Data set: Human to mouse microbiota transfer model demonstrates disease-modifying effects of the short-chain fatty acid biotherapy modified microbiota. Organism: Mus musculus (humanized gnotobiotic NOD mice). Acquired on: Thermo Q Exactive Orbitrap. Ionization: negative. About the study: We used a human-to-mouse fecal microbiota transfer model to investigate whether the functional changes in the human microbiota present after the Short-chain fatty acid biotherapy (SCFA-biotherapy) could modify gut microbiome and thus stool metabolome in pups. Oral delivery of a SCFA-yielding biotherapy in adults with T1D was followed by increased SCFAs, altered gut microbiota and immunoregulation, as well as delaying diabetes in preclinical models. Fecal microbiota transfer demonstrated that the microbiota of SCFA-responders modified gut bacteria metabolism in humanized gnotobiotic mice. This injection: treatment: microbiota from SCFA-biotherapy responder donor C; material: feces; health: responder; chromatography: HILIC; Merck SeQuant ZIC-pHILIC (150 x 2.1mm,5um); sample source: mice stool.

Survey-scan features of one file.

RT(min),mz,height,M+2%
3.49,633.5073,9.1e6,-
3.49,635.5225,7.6e6,-
3.51,469.2559,9.0e6,-
3.51,279.6137,8.0e6,-
3.51,285.2429,5.5e6,-
3.51,269.2117,4.2e6,-
3.51,308.2675,4.0e6,-
3.52,562.4902,7.4e6,-
3.52,521.4561,7.0e6,-
3.54,302.5986,1.1e7,-
3.54,309.2065,4.2e6,-
3.55,227.2013,1.1e8,-
3.55,299.2588,1.0e8,-
3.55,213.1857,2.4e7,-
3.55,254.2204,2.0e7,-
3.55,243.2232,1.1e7,-
3.55,289.6295,8.5e6,-
3.55,322.1165,8.3e6,-
3.55,279.1910,7.3e6,-
3.55,251.2014,6.1e6,-
3.55,579.2621,3.1e6,-
3.57,295.2276,2.6e7,-
3.57,293.2118,1.5e7,-
3.58,297.2431,6.3e7,-
3.58,479.3184,4.3e6,-
3.58,426.1951,3.5e6,-
3.58,636.5268,3.5e6,-
3.58,637.5376,3.1e6,-
3.60,289.1277,2.0e7,-
3.60,569.3126,6.7e6,-
3.60,515.3025,3.7e6,-
3.60,345.2425,3.3e6,-
3.61,226.1118,6.3e6,-
3.61,303.1001,5.2e6,-
3.63,271.2276,2.3e7,-
3.63,199.1700,1.2e7,-
3.63,553.3185,6.5e6,-
3.64,279.2834,1.0e7,-
3.64,279.1730,6.3e6,-
3.64,281.2994,5.7e6,-
